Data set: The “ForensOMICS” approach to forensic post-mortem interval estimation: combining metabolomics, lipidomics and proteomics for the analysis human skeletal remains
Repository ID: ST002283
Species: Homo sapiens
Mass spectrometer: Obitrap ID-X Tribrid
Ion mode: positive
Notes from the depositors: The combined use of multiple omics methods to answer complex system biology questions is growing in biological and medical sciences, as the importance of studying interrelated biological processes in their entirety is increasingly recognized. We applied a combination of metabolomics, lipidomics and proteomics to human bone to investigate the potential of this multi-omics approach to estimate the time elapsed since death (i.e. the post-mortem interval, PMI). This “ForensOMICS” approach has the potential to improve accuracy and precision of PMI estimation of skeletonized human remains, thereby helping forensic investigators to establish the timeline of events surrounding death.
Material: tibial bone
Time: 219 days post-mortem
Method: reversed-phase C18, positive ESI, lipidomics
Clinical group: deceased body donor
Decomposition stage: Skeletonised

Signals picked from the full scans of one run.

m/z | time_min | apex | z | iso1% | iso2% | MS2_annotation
563.0678 | 7.92 | 9.5e5 | - | - | - |
668.2925 | 7.92 | 8.6e5 | - | - | - |
750.5205 | 7.94 | 8.3e5 | 1 | 61 | - |
711.5187 | 7.94 | 3.1e6 | - | - | - |
722.5256 | 7.94 | 2.2e6 | - | - | - |
731.4900 | 7.94 | 1.7e6 | 1 | 42 | - |
687.4408 | 7.94 | 1.3e6 | - | - | - |
751.5527 | 7.97 | 1.1e6 | 1 | 56 | 18 |
774.5993 | 7.98 | 4.0e6 | 1 | 50 | 13 |
800.6148 | 8.00 | 8.7e6 | 1 | 50 | 15 | C45H86NO8P [M+H]+
594.4443 | 8.01 | 9.2e5 | - | - | - |
662.5864 | 8.01 | 8.8e5 | 1 | 48 | 14 |
686.6281 | 8.02 | 3.0e6 | 1 | 48 | 13 |
641.5705 | 8.02 | 9.9e5 | 1 | 40 | - | C39H77O6+
540.5344 | 8.06 | 2.3e6 | 1 | 34 | - |
885.5505 | 8.12 | 9.3e5 | - | - | - |
1147.3243 | 8.16 | 3.5e6 | 1 | 87 | 69 |
552.5343 | 8.16 | 3.2e6 | 1 | 36 | - | Cer 35:1;O2, C35H69NO3 [M+H]+
1146.3238 | 8.16 | 2.9e6 | - | - | - |
534.5239 | 8.16 | 1.5e6 | 1 | 31 | - | C35H68NO2+
1174.3538 | 8.16 | 1.4e6 | 1 | 113 | - |
691.5147 | 8.16 | 1.2e6 | 1 | 43 | - |
574.5161 | 8.16 | 8.4e5 | 1 | 38 | - | C35H69NNaO3+
550.6278 | 8.22 | 3.4e6 | 1 | 42 | 9 |
540.5343 | 8.23 | 3.8e6 | 1 | 39 | 8 |
786.6553 | 8.23 | 1.1e6 | 1 | 41 | - |
788.6147 | 8.27 | 3.6e6 | 1 | 45 | - | PC 36:1, C44H86NO8P [M+H]+
759.6360 | 8.27 | 3.1e6 | 1 | 52 | 15 | SM 38:1;O2, C43H87N2O6P [M+H]+
644.4934 | 8.27 | 2.0e6 | - | - | - |
785.6517 | 8.27 | 2.0e6 | - | - | - | SM 40:2;O2, C45H89N2O6P [M+H]+
546.5239 | 8.27 | 1.6e6 | 1 | 38 | - | C36H68NO2+
756.0316 | 8.27 | 1.4e6 | - | - | - |
790.5872 | 8.27 | 1.3e6 | 1 | 36 | - |
659.5127 | 8.27 | 1.3e6 | - | - | - |
758.5681 | 8.27 | 1.2e6 | 1 | 48 | - |
834.6130 | 8.27 | 1.0e6 | 1 | 31 | - |
378.3580 | 8.27 | 9.6e5 | 1 | 25 | - |
821.5687 | 8.27 | 8.4e5 | 1 | 40 | - |
811.6672 | 8.32 | 3.6e6 | 1 | 51 | 11 | SM 42:3;O2, C47H91N2O6P [M+H]+
566.5497 | 8.32 | 1.7e6 | 1 | 38 | 8 | C36H72NO3+
